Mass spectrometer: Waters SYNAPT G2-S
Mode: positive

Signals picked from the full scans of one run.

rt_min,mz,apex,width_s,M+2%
11.88,551.695,4.5e3,6,-
11.88,829.548,3.8e3,6,-
11.88,558.674,3.8e3,7,-
11.90,523.996,7.5e4,6,-
11.90,538.672,6.6e4,6,-
11.90,339.197,6.2e4,6,-
11.90,323.225,5.0e4,6,-
11.90,774.501,4.1e4,6,-
11.90,796.513,3.3e4,6,-
11.90,299.294,1.5e4,6,-
11.90,380.224,1.4e4,6,-
11.90,763.509,1.2e4,6,-
11.90,785.521,9.9e3,6,-
11.90,752.519,9.2e3,7,-
11.90,329.242,6.4e3,5,-
11.90,516.671,6.2e3,6,-
11.90,469.155,6.1e3,5,-
11.90,531.346,5.6e3,7,-
11.90,522.343,5.1e3,6,-
11.90,521.991,4.9e3,6,-
11.90,536.667,4.7e3,5,-
11.90,527.311,4.6e3,6,-
11.90,529.659,4.5e3,8,-
11.90,537.351,4.4e3,6,-
11.90,544.657,4.1e3,5,-
11.90,516.689,3.9e3,5,-
11.90,794.032,3.9e3,5,-
11.90,177.112,3.7e3,9,-
11.93,509.321,7.5e4,6,-
11.93,752.487,6.2e4,6,-
11.93,741.495,1.7e4,6,-
11.93,750.006,7.4e3,6,-
11.93,492.640,6.2e3,5,-
11.93,507.315,6.2e3,6,-
11.93,772.020,5.4e3,6,-
11.93,507.669,5.3e3,6,-
11.93,501.996,4.7e3,6,-
11.93,271.262,4.5e3,9,-
11.93,582.350,4.3e3,7,-
11.93,529.983,4.3e3,5,-
11.93,497.964,4.1e3,5,-
11.94,708.461,7.6e4,6,-
11.94,730.474,7.3e4,6,-
11.94,494.646,7.0e4,6,-
11.94,479.971,5.0e4,6,-
11.94,719.482,2.2e4,6,-
11.94,697.469,2.1e4,6,-
11.94,686.480,1.4e4,6,-
11.94,708.491,1.3e4,7,-
11.94,730.506,9.3e3,7,-
11.94,727.994,9.2e3,5,-
11.94,705.980,8.9e3,6,-
11.94,477.965,5.6e3,6,-
11.94,515.304,4.8e3,6,-
11.94,492.993,4.1e3,6,-
11.94,538.325,3.9e3,9,-
11.94,560.337,3.8e3,8,-
11.94,487.319,3.7e3,5,-
11.96,686.448,6.5e4,7,-
11.96,664.434,5.4e4,5,-
11.96,465.295,2.9e4,7,-
11.96,675.456,1.7e4,7,-
11.96,450.620,1.5e4,5,-
11.96,653.443,1.4e4,5,-
11.96,664.465,1.1e4,7,-
11.96,642.452,8.8e3,6,-
11.96,683.968,6.7e3,5,-
11.96,661.953,5.0e3,6,-
11.96,463.289,4.4e3,5,-
11.98,642.421,3.5e4,5,-
11.98,631.430,9.8e3,6,-
11.98,435.944,6.8e3,5,-
11.98,620.439,5.9e3,5,-
12.00,620.409,2.3e4,6,-
12.00,609.418,6.2e3,6,-
12.00,598.426,4.1e3,5,-
12.01,338.340,6.5e4,5,-
12.01,360.323,3.0e4,5,-
12.01,598.396,1.3e4,5,-
12.01,576.383,8.8e3,6,-
12.03,554.368,5.8e3,6,-
12.03,532.356,4.5e3,5,-
12.07,471.285,1.1e4,14,12
12.07,517.282,3.8e3,14,-
12.09,455.311,2.8e5,12,3
12.09,533.254,7.0e3,11,-
12.09,433.330,6.0e3,13,-
12.16,815.708,8.1e4,175,-
12.31,469.327,2.8e4,15,-
12.38,817.714,9.8e3,182,-
12.57,541.119,5.1e3,4,-
12.68,288.922,8.9e3,228,-
12.88,1152.242,8.6e3,50,-
12.88,553.387,4.6e3,5,-
12.88,1156.341,4.3e3,56,-
12.89,1133.269,3.2e4,50,-
12.89,879.738,1.6e4,184,-
12.89,1149.242,1.1e4,50,-
12.91,1137.267,1.2e4,51,21
12.93,1134.269,3.7e4,49,-
12.97,1128.312,4.6e3,52,-
12.99,1151.242,1.3e4,49,-
12.99,1130.312,5.2e3,53,40
12.99,1157.343,4.8e3,54,63
13.04,1136.268,2.3e4,48,-
13.07,1129.313,5.2e3,54,-
13.15,445.119,6.6e3,82,30
13.17,538.489,1.2e4,142,-
13.17,429.087,9.1e3,81,-
13.19,237.078,2.7e4,82,11
13.20,355.069,1.5e4,83,-
13.26,880.741,9.3e3,182,-
13.26,356.069,5.1e3,82,-
13.28,840.711,4.3e3,175,-
13.32,537.485,3.7e4,139,-
13.32,799.676,9.2e3,177,-
13.32,872.768,6.0e3,154,-
13.35,853.722,1.3e4,185,-
13.35,449.790,1.2e4,193,-
13.39,897.779,1.0e4,154,-
13.39,524.474,4.8e3,119,-
13.43,855.738,1.2e5,156,-
13.43,908.773,6.3e4,153,-
13.43,882.757,5.9e4,155,-
13.43,899.794,5.4e3,156,-
13.43,509.454,4.3e3,122,-
13.45,905.753,1.4e4,170,-
13.45,801.690,9.4e3,177,-
13.45,575.501,6.5e3,124,-
13.45,859.758,5.1e3,155,-
13.45,925.810,5.0e3,152,-
13.45,421.832,4.8e3,183,-
13.46,842.726,8.2e4,175,-
13.46,896.772,8.3e3,163,-
13.48,580.535,8.6e3,114,-
13.48,828.710,8.2e3,165,-
13.48,923.797,5.4e3,151,-
13.50,881.754,1.2e5,154,-
13.50,907.769,1.1e5,154,-
13.50,883.766,4.8e4,154,-
13.50,552.505,2.1e4,123,-
13.51,867.738,9.3e4,156,-
13.51,856.742,6.2e4,157,25
13.51,885.782,2.3e4,151,18
13.51,831.729,1.1e4,158,-
13.51,839.708,7.4e3,170,-
13.51,898.785,5.5e3,155,-
13.54,841.723,1.7e5,166,-
13.54,843.734,5.6e4,164,-
13.54,894.758,9.9e3,154,-
13.54,916.828,5.8e3,112,-
13.54,383.329,4.7e3,118,-
13.54,268.263,3.9e3,151,-
13.56,481.816,1.7e4,196,-
13.56,813.691,1.0e4,173,-
13.56,943.845,5.0e3,117,-
13.56,865.800,4.6e3,108,-
13.56,589.517,4.5e3,119,-
13.58,909.782,4.1e4,154,-
13.58,895.767,1.6e4,156,-
13.58,827.707,1.6e4,165,-
13.58,523.470,1.3e4,130,-
13.58,593.547,5.2e3,119,-
13.59,563.502,2.3e4,118,-
13.59,604.536,1.4e4,115,-
13.59,549.486,1.4e4,122,-
13.59,371.100,8.0e3,85,-
13.59,903.739,5.5e3,166,-
13.59,877.723,4.1e3,159,-
13.61,868.742,4.8e4,158,-
13.61,869.750,4.5e4,155,28
13.61,605.547,1.5e4,114,-
13.61,591.533,1.2e4,119,-
13.61,825.692,9.3e3,172,-
13.61,906.756,8.1e3,169,-
13.61,942.843,7.2e3,118,-
13.61,787.676,5.8e3,181,-
13.61,343.295,4.7e3,164,-
13.61,851.708,4.6e3,175,-
13.61,919.847,4.5e3,110,-
13.63,911.795,1.0e4,143,-
13.63,601.517,4.9e3,114,-
13.63,773.661,4.3e3,182,-
13.64,830.726,4.6e4,153,-
13.64,884.771,2.0e4,154,-
13.64,800.679,4.9e3,178,-
13.66,603.532,3.7e4,116,-
13.66,893.754,1.7e4,151,-
13.69,577.518,5.3e4,112,-
13.69,565.517,2.9e4,119,-
13.69,921.778,3.7e3,148,-
13.70,829.723,1.0e5,147,-
13.70,910.787,1.7e4,154,-
13.70,864.798,7.9e3,103,-
13.70,607.562,6.4e3,114,-
13.70,826.695,5.3e3,169,-
13.70,891.817,4.6e3,113,-
13.72,944.857,5.0e3,115,-
13.72,535.470,4.9e3,121,-
13.72,933.784,4.4e3,154,-
13.74,551.502,6.6e4,117,-
13.74,579.531,2.5e4,112,-
13.74,240.232,6.7e3,150,-
13.74,935.798,5.3e3,153,-
13.76,892.828,6.4e3,111,-
13.76,917.832,3.7e3,107,-
13.77,890.814,7.5e3,112,-
13.77,802.695,4.9e3,175,-
13.81,369.350,1.2e4,108,-
13.81,918.844,7.5e3,109,-
13.81,814.695,5.6e3,178,-
13.81,202.873,4.7e3,133,-
13.81,348.862,4.1e3,109,-
13.83,230.890,6.8e4,107,13
13.83,214.917,3.2e4,31,11
13.83,246.862,2.7e4,137,-
13.83,127.979,1.2e4,232,-
13.83,118.979,8.8e3,224,-
13.83,246.921,7.1e3,126,-
13.83,248.899,6.0e3,140,-
13.85,186.900,5.6e3,116,-
13.85,146.996,4.4e3,208,-
13.89,202.895,5.2e3,171,-
13.92,565.562,4.8e3,11,-
13.92,587.546,4.0e3,11,-
13.98,254.856,2.5e4,15,55
13.98,238.884,2.0e4,14,-
13.98,290.925,1.4e4,114,-
13.98,240.880,1.2e4,13,63
13.98,194.894,4.9e3,16,-
14.00,923.745,1.4e4,29,-
14.00,258.852,9.2e3,15,-
14.00,885.725,6.8e3,139,-
14.00,264.847,3.7e3,11,-
14.02,845.696,1.4e4,22,21
14.02,883.714,1.1e4,128,-
14.02,627.532,5.6e3,144,-
14.02,210.866,5.1e3,15,-
14.03,857.699,1.9e4,26,-
14.03,871.714,1.4e4,24,47
14.03,897.730,1.3e4,28,-
14.13,439.915,2.6e4,20,6
14.13,113.963,7.4e3,277,-
14.13,141.959,5.6e3,269,-
14.14,437.919,3.8e3,21,-
14.23,247.929,4.6e3,24,-
14.27,145.990,5.5e3,121,-
14.33,263.901,1.4e4,27,-
14.34,281.911,4.7e3,30,-
14.36,280.940,3.9e3,18,-
14.38,201.865,6.7e3,26,-
14.42,294.920,1.8e4,21,-
14.42,104.963,8.1e3,42,-
14.42,136.990,7.0e3,35,-
14.42,261.907,4.5e3,35,-
14.42,122.974,4.0e3,34,-
